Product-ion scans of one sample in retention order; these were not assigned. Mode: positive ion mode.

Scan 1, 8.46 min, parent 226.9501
211.2087 234
210.1745 361
206.9323 305
187.0764 283
158.9665 999
117.9763 269

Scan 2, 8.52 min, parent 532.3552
532.3605 999
530.4133 76
529.4879 104
507.9304 87
498.3632 134
495.3464 81
467.2386 115
465.2274 78
435.2761 85
395.2169 74
355.2656 85
315.1736 108
291.0880 81
268.0280 94
255.2322 78
249.0506 85
226.9492 74
141.0618 115

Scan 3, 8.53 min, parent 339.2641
339.2665 999
337.1434 219
337.0922 273
321.3107 312
304.8883 359
300.8738 297
268.2594 359
237.2518 312
184.1802 328
177.1580 242

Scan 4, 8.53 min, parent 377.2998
377.2975 999
375.3607 148
375.2566 138
375.1795 148
375.1333 153
330.2392 153
311.1303 199
268.2692 250
264.2761 25
242.9292 82
226.9460 178
149.0021 66
106.9551 173

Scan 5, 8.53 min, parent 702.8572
699.6306 210
699.4594 193
698.9517 214
690.0665 226
679.4626 181
664.9214 185
566.8882 304
524.3618 189
498.8919 411
465.3733 197
431.9067 255
430.9188 999
367.1770 193
363.9288 185
362.9252 189
230.1354 177
226.9533 428
158.9627 345

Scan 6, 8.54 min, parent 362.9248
361.3373 257
361.3070 325
361.2288 178
360.3103 184
359.0005 153
340.7416 319
251.1721 208
227.9524 276
226.9524 999
221.0274 31
178.1980 110
158.9637 411

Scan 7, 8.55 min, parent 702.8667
699.6306 228
682.4385 314
677.0627 337
672.4614 251
664.9317 234
655.3538 240
637.5667 280
636.5098 234
566.8878 559
498.9055 377
432.9248 234
430.9127 999
399.1875 234
394.3350 314
362.9066 314
226.9553 537
175.0003 228
158.9604 548

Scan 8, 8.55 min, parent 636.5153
636.5222 890
634.9310 257
634.4102 203
604.4186 326
603.4062 490
521.4126 203
498.8993 193
491.8708 198
430.9214 534
362.9310 554
325.2237 183
256.0405 223
233.1160 213
227.9515 228
226.9517 999
158.9664 282
123.0825 247
97.0833 173

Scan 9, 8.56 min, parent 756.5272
756.5306 999
754.5823 145
754.5359 182
754.4511 160
754.0396 123
742.2009 133
732.1660 148
709.7854 148
708.0737 154
695.9661 182
631.2153 154
550.3254 126
420.8721 133
270.9784 117
226.9547 117
170.9040 133
158.9639 123
115.1142 133

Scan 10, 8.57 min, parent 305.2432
303.2674 686
303.2016 627
303.1461 744
286.2926 842
238.9131 647
238.0648 920
235.1319 607
229.1942 999
161.9919 979
130.1385 157
120.1326 940

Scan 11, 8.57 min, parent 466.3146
466.3164 999
464.3347 96
452.3487 43
451.2234 74
442.2213 45
381.1048 31
362.9103 55
294.9479 62
280.9064 70
226.9699 109
220.0312 33
215.8619 74
213.9071 45

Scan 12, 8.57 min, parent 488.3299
488.3318 999
486.6802 61
486.2588 131
485.3368 188
484.6932 44
480.0029 212
477.3380 141
353.2688 131
286.1883 131
230.9119 67
218.0870 155
199.0942 94
173.1149 135
116.0450 124
77.8767 81

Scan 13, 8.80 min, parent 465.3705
465.3737 999
463.3687 309
463.3414 215
463.1727 207
462.2737 130
461.1489 89
431.8275 183
430.9140 57
362.9896 53
362.9441 138
317.1160 45
312.6695 97
285.2628 138
264.9314 158
249.0597 114
226.9637 77

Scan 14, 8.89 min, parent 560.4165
558.4464 470
557.9715 552
557.4357 446
525.3647 635
512.9890 670
435.6996 529
412.7372 541
407.3046 811
349.2588 541
332.2822 446
305.1315 529
266.2517 446
264.2841 517
233.1675 999
178.1288 446
173.1505 658
158.9637 541
115.1099 435

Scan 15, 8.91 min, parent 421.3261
419.3786 574
419.3094 393
419.2497 705
419.2115 459
378.9241 475
378.2928 393
377.8478 328
356.2263 279
333.1351 590
275.1749 639
226.9518 639
187.0788 672
154.1254 819
147.9422 508
135.1514 999
108.9901 852

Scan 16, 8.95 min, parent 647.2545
647.2629 345
644.4803 172
611.9233 225
582.9016 165
582.4029 380
579.2822 162
576.3907 186
564.2703 162
404.2577 165
233.9158 193
232.9089 999
232.8668 208
217.2003 186
189.0605 176
169.8777 179
164.9204 975
154.1378 186
144.9293 306

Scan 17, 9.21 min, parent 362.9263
361.3265 127
361.2130 113
361.1496 148
360.2981 120
343.9964 185
337.9293 110
295.0841 93
294.9371 100
228.9588 161
227.9541 230
226.9759 192
226.9505 999
205.8337 124
159.9893 82
158.9630 992
147.1466 144
116.0405 182
86.0161 93

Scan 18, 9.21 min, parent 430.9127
429.3163 74
411.7060 76
409.2825 67
405.0536 97
362.9333 195
298.0146 110
294.9354 67
228.0382 40
227.9510 79
226.9511 999
225.1740 40
222.0845 45
221.1512 85
214.0785 85
160.9648 101
158.9641 157
147.9057 94
90.9698 115

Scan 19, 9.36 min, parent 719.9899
719.9980 837
717.6314 272
716.8292 294
703.7382 492
694.0829 323
676.9907 279
671.0794 396
651.8904 353
640.4606 323
640.3394 308
633.7786 294
599.4725 316
475.2709 323
430.9108 999
388.2605 323
267.8783 279
263.1273 411
226.9434 345

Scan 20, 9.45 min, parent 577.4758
577.4806 999
575.6453 134
575.5212 155
575.0581 192
574.8386 128
574.4763 144
574.4330 182
572.3646 123
559.5051 123
525.1458 150
519.2332 139
508.1230 187
395.0268 230
383.9113 139
200.8673 240
188.1066 230
164.9156 171
158.9661 176

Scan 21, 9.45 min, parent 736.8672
735.1253 589
734.9850 470
733.4721 999
732.4242 639
701.4424 460
701.4050 500
689.4807 460
682.6515 739
669.9869 609
665.4550 679
609.7637 509
607.3186 460
463.2202 440
293.1595 500
261.1484 490
226.9515 609
184.8830 450
158.9608 529

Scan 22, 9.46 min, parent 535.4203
533.3959 618
533.3278 634
532.8499 888
532.0141 999
531.6968 761
503.8117 650
487.2950 634
469.3445 333
466.3784 602
408.8324 349
400.9469 872
362.9254 523
345.0794 397
271.2175 492
267.0903 539
226.9609 777
159.9666 618
158.9613 698

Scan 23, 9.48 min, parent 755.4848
755.4802 809
753.2598 525
752.1622 365
712.3846 496
711.3819 591
697.3529 401
685.4550 387
670.4860 416
670.1665 452
669.9708 467
620.5070 328
479.4364 350
361.7662 357
334.4044 328
251.0900 335
226.9527 999
219.2290 416
158.9789 423

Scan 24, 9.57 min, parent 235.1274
235.1292 999
210.9046 217
112.7030 313

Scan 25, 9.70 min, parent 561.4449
561.4480 999
559.8013 142
559.1235 72
559.0058 110
558.4460 85
558.3989 115
558.3096 140
525.3597 132
502.1241 100
462.0041 87
435.2963 77
423.8821 95
423.1490 85
298.1901 105
282.3023 72
282.2655 115
271.8897 77
271.1419 105

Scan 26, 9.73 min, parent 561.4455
561.4491 999
559.5004 134
559.4313 134
559.3875 192
558.4134 156
537.8694 123
526.8163 152
440.7533 195
362.9367 199
359.1474 195
354.8941 134
309.3387 148
306.1440 116
282.2774 116
281.2914 138
168.9295 123
166.9692 134
132.9921 116

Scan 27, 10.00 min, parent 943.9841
943.9786 999
918.5280 541
918.2264 299
841.6409 458
810.8461 355
799.3483 327
733.6425 327
566.8690 430
533.3879 299
529.9597 355
494.9391 420
480.8539 486
467.5269 308
415.8608 486
379.9208 355
226.9640 392
220.9919 411
194.0298 308

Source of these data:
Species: Homo sapiens
Mass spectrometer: maXis
Preparation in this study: Skin swabs extracted in 50% ethanol, analysed by LC-MS/MS on a Bruker maXis qTOF.
Material: facial skin swab
Time: day 9
Dataset: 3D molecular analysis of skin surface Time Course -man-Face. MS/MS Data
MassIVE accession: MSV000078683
